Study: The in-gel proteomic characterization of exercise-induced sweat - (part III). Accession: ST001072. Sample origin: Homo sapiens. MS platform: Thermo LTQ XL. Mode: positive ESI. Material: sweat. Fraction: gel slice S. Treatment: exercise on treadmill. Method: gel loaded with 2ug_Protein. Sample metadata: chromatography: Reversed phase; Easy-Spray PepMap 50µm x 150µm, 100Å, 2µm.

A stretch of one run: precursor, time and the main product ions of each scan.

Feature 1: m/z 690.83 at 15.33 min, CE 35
pico 553.70 intens. 10 | pico 554.97 intens. 44 | pico 562.04 intens. 7 | pico 571.92 intens. 10 | pico 576.61 intens. 73 | pico 594.88 intens. 11 | pico 596.36 intens. 29 | pico 597.02 intens. 100 | pico 614.22 intens. 7 | pico 614.86 intens. 6 | pico 621.87 intens. 6 | pico 629.86 intens. 9 | pico 633.29 intens. 7 | pico 654.54 intens. 11 | pico 671.86 intens. 23 | pico 673.01 intens. 56 | pico 673.92 intens. 10 | pico 680.84 intens. 10

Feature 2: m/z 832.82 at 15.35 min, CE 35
pico 424.91 intens. 9 | pico 431.08 intens. 5 | pico 560.92 intens. 14 | pico 696.76 intens. 100 | pico 717.84 intens. 4 | pico 719.06 intens. 11 | pico 738.68 intens. 19 | pico 814.70 intens. 9

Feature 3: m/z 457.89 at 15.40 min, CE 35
pico 159.07 intens. 19 | pico 164.98 intens. 7 | pico 321.32 intens. 8 | pico 343.44 intens. 39 | pico 344.06 intens. 55 | pico 361.56 intens. 17 | pico 362.61 intens. 6 | pico 363.93 intens. 42 | pico 389.42 intens. 7 | pico 395.05 intens. 6 | pico 417.10 intens. 7 | pico 431.05 intens. 5 | pico 439.03 intens. 27 | pico 439.92 intens. 100 | pico 440.91 intens. 19 | pico 448.36 intens. 13 | pico 449.28 intens. 9 | pico 457.91 intens. 13

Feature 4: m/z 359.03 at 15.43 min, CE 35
pico 268.06 intens. 9 | pico 269.09 intens. 13 | pico 270.07 intens. 24 | pico 271.07 intens. 10 | pico 326.98 intens. 9 | pico 340.96 intens. 100 | pico 342.04 intens. 4 | pico 358.95 intens. 5

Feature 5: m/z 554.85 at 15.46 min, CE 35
pico 409.45 intens. 8 | pico 417.98 intens. 8 | pico 418.94 intens. 15 | pico 424.96 intens. 12 | pico 440.05 intens. 15 | pico 440.92 intens. 36 | pico 460.92 intens. 100 | pico 478.15 intens. 16 | pico 479.11 intens. 8 | pico 494.36 intens. 10 | pico 497.31 intens. 11 | pico 513.17 intens. 10 | pico 527.06 intens. 9 | pico 534.39 intens. 9 | pico 536.22 intens. 41 | pico 537.02 intens. 82 | pico 545.16 intens. 10 | pico 554.72 intens. 12

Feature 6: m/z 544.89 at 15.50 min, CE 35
pico 266.24 intens. 5 | pico 288.23 intens. 9 | pico 430.09 intens. 14 | pico 430.97 intens. 100 | pico 449.88 intens. 10 | pico 450.99 intens. 31 | pico 482.45 intens. 4 | pico 501.04 intens. 5 | pico 504.04 intens. 5 | pico 525.07 intens. 4 | pico 526.15 intens. 19 | pico 527.00 intens. 45 | pico 528.32 intens. 5 | pico 544.81 intens. 7

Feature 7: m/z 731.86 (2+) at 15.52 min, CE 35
pico 526.95 intens. 5 | pico 527.64 intens. 6 | pico 586.37 intens. 5 | pico 594.96 intens. 9 | pico 595.84 intens. 7 | pico 604.38 intens. 6 | pico 617.09 intens. 20 | pico 617.96 intens. 20 | pico 635.23 intens. 6 | pico 663.70 intens. 4 | pico 693.78 intens. 7 | pico 695.23 intens. 13 | pico 710.66 intens. 4 | pico 713.75 intens. 47 | pico 714.48 intens. 100

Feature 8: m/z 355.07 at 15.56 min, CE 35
pico 267.02 intens. 100 | pico 284.96 intens. 16 | pico 339.03 intens. 5

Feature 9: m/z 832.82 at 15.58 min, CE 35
pico 424.91 intens. 11 | pico 431.03 intens. 7 | pico 560.89 intens. 13 | pico 696.12 intens. 18 | pico 696.90 intens. 100 | pico 718.75 intens. 7 | pico 738.81 intens. 28 | pico 802.19 intens. 5 | pico 814.54 intens. 11

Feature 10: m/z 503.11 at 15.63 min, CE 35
pico 221.10 intens. 5 | pico 265.05 intens. 4 | pico 281.00 intens. 100 | pico 298.90 intens. 5 | pico 341.08 intens. 13 | pico 389.01 intens. 5 | pico 409.00 intens. 5 | pico 415.03 intens. 26 | pico 466.88 intens. 4 | pico 484.36 intens. 8 | pico 484.99 intens. 15 | pico 493.37 intens. 5

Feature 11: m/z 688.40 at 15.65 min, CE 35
pico 275.14 intens. 12 | pico 368.02 intens. 17 | pico 386.32 intens. 10 | pico 396.12 intens. 12 | pico 403.30 intens. 27 | pico 414.22 intens. 30 | pico 542.51 intens. 11 | pico 551.94 intens. 23 | pico 560.47 intens. 28 | pico 573.81 intens. 65 | pico 574.90 intens. 18 | pico 594.00 intens. 15 | pico 594.90 intens. 18 | pico 603.20 intens. 13 | pico 652.23 intens. 24 | pico 653.32 intens. 11 | pico 669.99 intens. 100 | pico 670.78 intens. 36

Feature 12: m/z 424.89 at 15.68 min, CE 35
pico 158.98 intens. 100 | pico 330.88 intens. 28 | pico 406.04 intens. 10 | pico 406.91 intens. 19

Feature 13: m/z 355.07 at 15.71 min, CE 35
pico 267.00 intens. 100 | pico 284.96 intens. 15

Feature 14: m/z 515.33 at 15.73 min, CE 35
pico 158.08 intens. 9 | pico 175.10 intens. 32 | pico 225.04 intens. 9 | pico 242.13 intens. 38 | pico 257.21 intens. 42 | pico 274.23 intens. 14 | pico 341.09 intens. 18 | pico 367.27 intens. 11 | pico 400.89 intens. 13 | pico 402.15 intens. 11 | pico 421.00 intens. 15 | pico 421.97 intens. 13 | pico 478.99 intens. 9 | pico 480.30 intens. 31 | pico 481.35 intens. 48 | pico 496.53 intens. 14 | pico 497.18 intens. 53 | pico 498.41 intens. 100

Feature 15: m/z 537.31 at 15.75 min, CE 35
pico 381.25 intens. 19 | pico 442.88 intens. 5 | pico 476.73 intens. 7 | pico 477.52 intens. 39 | pico 519.33 intens. 100 | pico 520.29 intens. 6

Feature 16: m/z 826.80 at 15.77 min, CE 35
pico 544.96 intens. 9 | pico 689.05 intens. 5 | pico 689.92 intens. 27 | pico 690.92 intens. 100 | pico 707.61 intens. 9 | pico 708.60 intens. 5 | pico 711.50 intens. 8 | pico 712.21 intens. 21 | pico 713.01 intens. 21 | pico 732.46 intens. 7 | pico 733.10 intens. 15 | pico 790.49 intens. 9 | pico 806.39 intens. 4 | pico 808.07 intens. 16 | pico 808.90 intens. 26 | pico 809.70 intens. 7 | pico 810.63 intens. 19 | pico 811.72 intens. 6

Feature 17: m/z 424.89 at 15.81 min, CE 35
pico 159.01 intens. 100 | pico 311.02 intens. 6 | pico 330.92 intens. 22 | pico 406.00 intens. 11 | pico 406.87 intens. 17

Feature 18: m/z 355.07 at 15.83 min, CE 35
pico 266.97 intens. 100 | pico 284.87 intens. 15 | pico 339.14 intens. 4

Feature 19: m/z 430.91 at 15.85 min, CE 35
pico 158.95 intens. 90 | pico 208.96 intens. 7 | pico 294.97 intens. 14 | pico 316.91 intens. 11 | pico 318.95 intens. 9 | pico 321.06 intens. 14 | pico 336.99 intens. 27 | pico 341.04 intens. 34 | pico 342.09 intens. 100 | pico 343.06 intens. 65 | pico 358.36 intens. 6 | pico 359.42 intens. 14 | pico 360.55 intens. 9 | pico 412.05 intens. 7 | pico 412.92 intens. 22

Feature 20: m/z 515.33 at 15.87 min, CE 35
pico 158.09 intens. 13 | pico 175.17 intens. 47 | pico 225.10 intens. 13 | pico 242.13 intens. 56 | pico 257.18 intens. 73 | pico 274.25 intens. 25 | pico 341.24 intens. 28 | pico 367.25 intens. 16 | pico 385.38 intens. 13 | pico 401.02 intens. 13 | pico 402.22 intens. 11 | pico 420.79 intens. 19 | pico 463.44 intens. 13 | pico 480.44 intens. 49 | pico 481.46 intens. 72 | pico 497.01 intens. 64 | pico 497.93 intens. 40 | pico 498.54 intens. 100

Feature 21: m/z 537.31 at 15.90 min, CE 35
pico 381.26 intens. 19 | pico 442.91 intens. 4 | pico 477.38 intens. 39 | pico 519.35 intens. 100 | pico 520.32 intens. 4

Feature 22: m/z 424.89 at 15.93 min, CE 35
pico 158.92 intens. 100 | pico 311.02 intens. 6 | pico 330.86 intens. 24 | pico 383.85 intens. 4 | pico 405.92 intens. 11 | pico 406.97 intens. 24 | pico 424.97 intens. 5

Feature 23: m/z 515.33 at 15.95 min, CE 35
pico 157.79 intens. 7 | pico 175.21 intens. 54 | pico 225.22 intens. 13 | pico 242.10 intens. 42 | pico 257.26 intens. 63 | pico 274.36 intens. 14 | pico 341.26 intens. 23 | pico 367.17 intens. 15 | pico 368.36 intens. 9 | pico 385.28 intens. 10 | pico 400.83 intens. 10 | pico 402.18 intens. 9 | pico 420.49 intens. 8 | pico 421.34 intens. 9 | pico 480.48 intens. 43 | pico 481.37 intens. 51 | pico 497.02 intens. 72 | pico 498.40 intens. 100

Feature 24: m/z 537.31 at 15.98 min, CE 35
pico 381.36 intens. 21 | pico 442.93 intens. 5 | pico 477.31 intens. 44 | pico 519.32 intens. 100 | pico 520.30 intens. 5

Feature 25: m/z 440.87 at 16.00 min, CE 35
pico 158.95 intens. 72 | pico 305.09 intens. 14 | pico 306.02 intens. 23 | pico 326.93 intens. 29 | pico 327.90 intens. 53 | pico 347.05 intens. 44 | pico 348.05 intens. 15 | pico 396.92 intens. 27 | pico 397.99 intens. 12 | pico 399.26 intens. 19 | pico 400.01 intens. 16 | pico 400.98 intens. 12 | pico 421.27 intens. 13 | pico 422.53 intens. 25 | pico 423.14 intens. 91 | pico 423.86 intens. 100 | pico 424.90 intens. 73 | pico 432.23 intens. 14

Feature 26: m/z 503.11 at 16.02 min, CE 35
pico 220.98 intens. 8 | pico 281.09 intens. 100 | pico 298.83 intens. 7 | pico 341.03 intens. 12 | pico 388.85 intens. 6 | pico 408.92 intens. 8 | pico 415.15 intens. 27 | pico 466.65 intens. 5 | pico 484.39 intens. 5 | pico 485.03 intens. 22 | pico 502.74 intens. 4

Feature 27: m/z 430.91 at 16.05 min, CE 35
pico 158.88 intens. 76 | pico 209.03 intens. 6 | pico 295.00 intens. 17 | pico 316.82 intens. 14 | pico 318.99 intens. 13 | pico 320.87 intens. 20 | pico 336.83 intens. 27 | pico 341.09 intens. 43 | pico 342.08 intens. 100 | pico 343.02 intens. 64 | pico 358.87 intens. 13 | pico 359.82 intens. 11 | pico 412.18 intens. 9 | pico 412.97 intens. 26

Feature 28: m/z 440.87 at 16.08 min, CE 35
pico 158.92 intens. 61 | pico 304.84 intens. 12 | pico 327.02 intens. 13 | pico 328.07 intens. 25 | pico 347.08 intens. 21 | pico 348.03 intens. 7 | pico 384.46 intens. 7 | pico 395.95 intens. 13 | pico 397.15 intens. 12 | pico 398.03 intens. 13 | pico 400.07 intens. 7 | pico 400.93 intens. 13 | pico 405.19 intens. 8 | pico 421.22 intens. 11 | pico 423.14 intens. 69 | pico 424.04 intens. 100 | pico 424.97 intens. 37 | pico 432.40 intens. 26

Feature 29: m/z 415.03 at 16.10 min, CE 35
pico 301.00 intens. 13 | pico 321.03 intens. 5 | pico 326.98 intens. 100 | pico 344.85 intens. 10 | pico 397.12 intens. 8 | pico 399.09 intens. 5

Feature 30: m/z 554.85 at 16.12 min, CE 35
pico 418.91 intens. 10 | pico 422.63 intens. 10 | pico 423.34 intens. 9 | pico 439.82 intens. 16 | pico 440.78 intens. 42 | pico 458.85 intens. 10 | pico 460.93 intens. 87 | pico 478.42 intens. 9 | pico 493.73 intens. 17 | pico 494.43 intens. 68 | pico 495.41 intens. 10 | pico 518.99 intens. 12 | pico 519.73 intens. 22 | pico 535.80 intens. 16 | pico 536.41 intens. 40 | pico 537.24 intens. 100 | pico 546.10 intens. 11 | pico 554.71 intens. 8

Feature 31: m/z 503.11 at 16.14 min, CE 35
pico 221.05 intens. 8 | pico 265.05 intens. 4 | pico 281.10 intens. 100 | pico 298.27 intens. 6 | pico 341.21 intens. 10 | pico 389.07 intens. 5 | pico 408.81 intens. 8 | pico 415.02 intens. 25 | pico 484.80 intens. 22 | pico 485.84 intens. 5

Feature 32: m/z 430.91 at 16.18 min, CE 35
pico 158.89 intens. 58 | pico 209.03 intens. 5 | pico 295.06 intens. 10 | pico 316.20 intens. 5 | pico 316.96 intens. 8 | pico 318.95 intens. 11 | pico 320.40 intens. 5 | pico 321.03 intens. 17 | pico 336.88 intens. 19 | pico 341.08 intens. 33 | pico 342.05 intens. 100 | pico 343.12 intens. 57 | pico 359.70 intens. 13 | pico 412.89 intens. 19 | pico 414.08 intens. 4

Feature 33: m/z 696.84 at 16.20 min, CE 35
pico 560.40 intens. 20 | pico 561.03 intens. 100 | pico 582.84 intens. 13 | pico 602.84 intens. 6 | pico 677.88 intens. 5 | pico 678.97 intens. 8

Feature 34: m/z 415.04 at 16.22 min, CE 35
pico 301.01 intens. 11 | pico 326.95 intens. 100 | pico 344.17 intens. 5 | pico 344.90 intens. 7 | pico 396.80 intens. 9

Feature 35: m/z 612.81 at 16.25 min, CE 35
pico 433.16 intens. 12 | pico 476.06 intens. 25 | pico 476.97 intens. 24 | pico 498.06 intens. 28 | pico 498.97 intens. 58 | pico 518.01 intens. 15 | pico 518.98 intens. 72 | pico 567.11 intens. 21 | pico 568.35 intens. 14 | pico 569.16 intens. 15 | pico 570.76 intens. 88 | pico 575.50 intens. 23 | pico 576.45 intens. 35 | pico 588.49 intens. 35 | pico 590.60 intens. 15 | pico 593.79 intens. 47 | pico 594.92 intens. 100 | pico 595.69 intens. 21

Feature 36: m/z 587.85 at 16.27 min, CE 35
pico 400.25 intens. 9 | pico 450.91 intens. 10 | pico 472.94 intens. 29 | pico 474.03 intens. 40 | pico 490.88 intens. 7 | pico 491.90 intens. 8 | pico 492.89 intens. 45 | pico 493.77 intens. 21 | pico 544.01 intens. 7 | pico 547.04 intens. 13 | pico 556.15 intens. 7 | pico 556.77 intens. 9 | pico 565.31 intens. 9 | pico 569.20 intens. 52 | pico 570.04 intens. 77 | pico 570.90 intens. 100 | pico 578.29 intens. 12 | pico 579.00 intens. 7

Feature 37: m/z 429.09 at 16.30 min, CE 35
pico 318.86 intens. 6 | pico 341.07 intens. 100 | pico 358.67 intens. 10 | pico 410.92 intens. 11

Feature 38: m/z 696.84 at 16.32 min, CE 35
pico 560.30 intens. 18 | pico 561.05 intens. 100 | pico 582.30 intens. 7 | pico 582.99 intens. 8 | pico 602.83 intens. 7 | pico 678.19 intens. 4 | pico 679.03 intens. 11

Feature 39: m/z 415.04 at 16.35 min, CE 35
pico 300.91 intens. 14 | pico 327.02 intens. 100 | pico 329.07 intens. 4 | pico 344.75 intens. 11 | pico 396.93 intens. 9 | pico 399.06 intens. 5

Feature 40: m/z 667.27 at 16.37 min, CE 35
pico 534.77 intens. 5 | pico 552.88 intens. 26 | pico 553.51 intens. 100 | pico 648.93 intens. 22

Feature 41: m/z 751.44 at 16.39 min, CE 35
pico 605.37 intens. 7 | pico 614.93 intens. 5 | pico 623.43 intens. 100 | pico 636.79 intens. 8 | pico 637.48 intens. 5 | pico 732.70 intens. 12 | pico 733.52 intens. 12 | pico 734.33 intens. 5

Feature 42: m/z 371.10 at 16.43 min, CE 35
pico 129.07 intens. 5 | pico 352.88 intens. 20 | pico 355.07 intens. 100

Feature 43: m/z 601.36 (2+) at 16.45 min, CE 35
pico 204.23 intens. 17 | pico 298.98 intens. 23 | pico 353.04 intens. 14 | pico 356.21 intens. 14 | pico 370.34 intens. 27 | pico 374.30 intens. 19 | pico 398.25 intens. 27 | pico 427.19 intens. 22 | pico 431.33 intens. 76 | pico 437.51 intens. 15 | pico 455.44 intens. 14 | pico 464.93 intens. 20 | pico 486.96 intens. 36 | pico 506.90 intens. 21 | pico 565.18 intens. 32 | pico 566.48 intens. 28 | pico 582.82 intens. 53 | pico 583.55 intens. 100

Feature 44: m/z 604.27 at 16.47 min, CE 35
pico 399.26 intens. 4 | pico 458.29 intens. 4 | pico 476.28 intens. 7 | pico 489.86 intens. 5 | pico 544.36 intens. 4 | pico 584.34 intens. 13 | pico 586.27 intens. 100

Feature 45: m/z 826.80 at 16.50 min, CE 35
pico 576.32 intens. 5 | pico 689.59 intens. 14 | pico 690.79 intens. 100 | pico 698.43 intens. 8 | pico 708.17 intens. 8 | pico 711.89 intens. 13 | pico 712.74 intens. 33 | pico 732.87 intens. 19 | pico 782.72 intens. 4 | pico 790.56 intens. 4 | pico 797.64 intens. 4 | pico 804.07 intens. 10 | pico 806.59 intens. 7 | pico 807.73 intens. 6 | pico 808.59 intens. 31 | pico 809.53 intens. 14 | pico 813.97 intens. 6

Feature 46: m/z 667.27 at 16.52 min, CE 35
pico 553.29 intens. 100 | pico 648.73 intens. 16 | pico 649.63 intens. 5

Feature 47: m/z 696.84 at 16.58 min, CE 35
pico 560.82 intens. 100 | pico 582.29 intens. 7 | pico 583.00 intens. 6 | pico 661.52 intens. 4 | pico 678.16 intens. 6 | pico 678.82 intens. 5

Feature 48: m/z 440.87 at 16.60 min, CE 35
pico 158.90 intens. 43 | pico 304.72 intens. 10 | pico 313.05 intens. 10 | pico 326.85 intens. 32 | pico 327.96 intens. 43 | pico 346.94 intens. 28 | pico 347.96 intens. 15 | pico 365.11 intens. 8 | pico 396.95 intens. 16 | pico 399.28 intens. 11 | pico 399.99 intens. 8 | pico 405.69 intens. 17 | pico 421.27 intens. 9 | pico 422.96 intens. 81 | pico 423.91 intens. 100 | pico 425.04 intens. 42 | pico 432.45 intens. 34 | pico 433.36 intens. 9

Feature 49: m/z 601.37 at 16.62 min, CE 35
pico 204.08 intens. 21 | pico 299.05 intens. 24 | pico 353.11 intens. 26 | pico 370.13 intens. 48 | pico 374.27 intens. 16 | pico 398.17 intens. 23 | pico 410.24 intens. 15 | pico 427.28 intens. 15 | pico 431.31 intens. 80 | pico 437.30 intens. 27 | pico 455.31 intens. 22 | pico 468.72 intens. 16 | pico 486.91 intens. 34 | pico 506.87 intens. 19 | pico 565.18 intens. 28 | pico 566.42 intens. 26 | pico 582.79 intens. 37 | pico 583.49 intens. 100

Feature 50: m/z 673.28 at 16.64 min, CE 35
pico 536.97 intens. 23 | pico 559.03 intens. 84 | pico 559.65 intens. 100 | pico 578.81 intens. 13 | pico 579.97 intens. 6 | pico 612.76 intens. 6 | pico 613.49 intens. 24 | pico 635.42 intens. 10 | pico 636.94 intens. 12 | pico 637.87 intens. 6 | pico 650.24 intens. 6 | pico 652.88 intens. 8 | pico 654.15 intens. 14 | pico 654.86 intens. 46 | pico 655.68 intens. 18 | pico 656.55 intens. 10 | pico 661.23 intens. 14 | pico 663.58 intens. 12

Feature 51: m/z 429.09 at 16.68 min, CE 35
pico 318.93 intens. 6 | pico 341.05 intens. 100 | pico 358.70 intens. 9 | pico 410.88 intens. 10

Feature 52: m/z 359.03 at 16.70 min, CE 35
pico 267.99 intens. 5 | pico 269.05 intens. 15 | pico 270.00 intens. 19 | pico 271.02 intens. 9 | pico 327.04 intens. 8 | pico 340.97 intens. 100 | pico 358.89 intens. 12

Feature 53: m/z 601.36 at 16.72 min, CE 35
pico 204.02 intens. 14 | pico 299.11 intens. 35 | pico 352.76 intens. 17 | pico 353.43 intens. 16 | pico 356.23 intens. 14 | pico 370.32 intens. 28 | pico 374.33 intens. 21 | pico 398.29 intens. 25 | pico 410.27 intens. 15 | pico 427.39 intens. 22 | pico 431.44 intens. 100 | pico 437.37 intens. 31 | pico 455.28 intens. 17 | pico 486.98 intens. 38 | pico 565.13 intens. 26 | pico 566.43 intens. 31 | pico 582.95 intens. 54 | pico 583.66 intens. 80

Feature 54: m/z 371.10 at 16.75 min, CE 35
pico 276.80 intens. 5 | pico 282.25 intens. 6 | pico 353.01 intens. 24 | pico 354.54 intens. 16 | pico 355.16 intens. 100

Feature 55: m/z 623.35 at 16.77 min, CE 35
pico 495.34 intens. 100 | pico 559.38 intens. 4 | pico 604.26 intens. 5 | pico 605.65 intens. 6

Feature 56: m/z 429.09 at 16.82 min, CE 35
pico 319.01 intens. 6 | pico 341.03 intens. 100 | pico 358.64 intens. 12 | pico 410.81 intens. 10

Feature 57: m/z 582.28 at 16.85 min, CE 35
pico 297.23 intens. 5 | pico 383.30 intens. 5 | pico 454.30 intens. 100 | pico 521.22 intens. 6 | pico 563.64 intens. 6 | pico 564.46 intens. 16

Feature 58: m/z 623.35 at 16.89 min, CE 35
pico 495.40 intens. 100 | pico 604.30 intens. 5 | pico 605.17 intens. 10

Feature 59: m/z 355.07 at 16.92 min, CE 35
pico 267.01 intens. 100 | pico 284.94 intens. 14 | pico 339.05 intens. 5

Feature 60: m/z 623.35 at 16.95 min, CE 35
pico 495.31 intens. 100 | pico 604.56 intens. 4 | pico 605.42 intens. 5

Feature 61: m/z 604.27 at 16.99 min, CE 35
pico 319.07 intens. 4 | pico 399.16 intens. 9 | pico 458.30 intens. 6 | pico 476.32 intens. 6 | pico 544.33 intens. 5 | pico 568.16 intens. 7 | pico 584.31 intens. 16 | pico 585.72 intens. 21 | pico 586.39 intens. 100

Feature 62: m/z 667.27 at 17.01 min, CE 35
pico 553.33 intens. 100 | pico 632.41 intens. 5 | pico 648.71 intens. 11 | pico 649.62 intens. 6

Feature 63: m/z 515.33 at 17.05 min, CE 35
pico 158.09 intens. 8 | pico 175.11 intens. 40 | pico 214.13 intens. 7 | pico 225.20 intens. 10 | pico 242.07 intens. 40 | pico 257.22 intens. 56 | pico 274.24 intens. 13 | pico 341.27 intens. 18 | pico 367.26 intens. 12 | pico 368.19 intens. 12 | pico 382.37 intens. 7 | pico 385.07 intens. 14 | pico 401.01 intens. 8 | pico 463.25 intens. 7 | pico 480.38 intens. 38 | pico 481.37 intens. 63 | pico 497.11 intens. 43 | pico 498.32 intens. 100

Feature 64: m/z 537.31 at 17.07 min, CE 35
pico 381.26 intens. 22 | pico 477.27 intens. 46 | pico 519.37 intens. 100 | pico 520.36 intens. 5

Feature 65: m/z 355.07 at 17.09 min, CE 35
pico 267.00 intens. 100 | pico 284.96 intens. 13 | pico 339.14 intens. 4

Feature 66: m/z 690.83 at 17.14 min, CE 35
pico 554.05 intens. 5 | pico 554.81 intens. 11 | pico 576.25 intens. 100 | pico 577.32 intens. 13 | pico 596.31 intens. 8 | pico 596.95 intens. 30 | pico 629.70 intens. 6 | pico 630.34 intens. 21 | pico 641.36 intens. 4 | pico 652.32 intens. 4 | pico 654.23 intens. 12 | pico 671.43 intens. 10 | pico 672.34 intens. 21 | pico 673.08 intens. 23 | pico 674.04 intens. 5 | pico 679.27 intens. 6

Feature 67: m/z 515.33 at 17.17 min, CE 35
pico 175.08 intens. 52 | pico 225.06 intens. 20 | pico 242.18 intens. 51 | pico 257.28 intens. 77 | pico 271.31 intens. 13 | pico 274.23 intens. 18 | pico 341.27 intens. 24 | pico 367.29 intens. 11 | pico 368.34 intens. 12 | pico 382.42 intens. 10 | pico 385.35 intens. 14 | pico 402.24 intens. 10 | pico 473.37 intens. 11 | pico 480.54 intens. 72 | pico 481.40 intens. 69 | pico 496.84 intens. 27 | pico 497.65 intens. 42 | pico 498.42 intens. 100

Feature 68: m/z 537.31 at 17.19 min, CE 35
pico 381.28 intens. 23 | pico 477.27 intens. 49 | pico 519.34 intens. 100 | pico 520.34 intens. 5

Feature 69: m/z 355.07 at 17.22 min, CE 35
pico 266.98 intens. 100 | pico 284.87 intens. 14 | pico 339.18 intens. 4

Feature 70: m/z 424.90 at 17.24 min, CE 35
pico 159.00 intens. 100 | pico 311.06 intens. 4 | pico 331.00 intens. 29 | pico 405.79 intens. 15 | pico 406.80 intens. 28 | pico 408.01 intens. 6

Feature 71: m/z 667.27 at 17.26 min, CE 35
pico 553.30 intens. 100 | pico 632.50 intens. 5 | pico 648.70 intens. 16 | pico 649.66 intens. 9

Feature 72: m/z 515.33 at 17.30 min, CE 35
pico 158.15 intens. 8 | pico 175.07 intens. 41 | pico 225.12 intens. 14 | pico 242.17 intens. 43 | pico 256.44 intens. 7 | pico 257.26 intens. 57 | pico 271.21 intens. 14 | pico 274.26 intens. 21 | pico 341.28 intens. 24 | pico 367.14 intens. 10 | pico 368.21 intens. 12 | pico 385.24 intens. 16 | pico 400.89 intens. 6 | pico 473.49 intens. 9 | pico 480.33 intens. 45 | pico 481.32 intens. 71 | pico 497.13 intens. 43 | pico 498.34 intens. 100

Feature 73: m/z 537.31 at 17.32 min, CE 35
pico 381.24 intens. 21 | pico 477.26 intens. 44 | pico 519.36 intens. 100 | pico 520.33 intens. 5

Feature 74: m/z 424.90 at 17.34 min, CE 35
pico 158.94 intens. 100 | pico 310.90 intens. 9 | pico 330.86 intens. 27 | pico 348.88 intens. 5 | pico 406.12 intens. 19 | pico 406.93 intens. 28 | pico 424.86 intens. 4
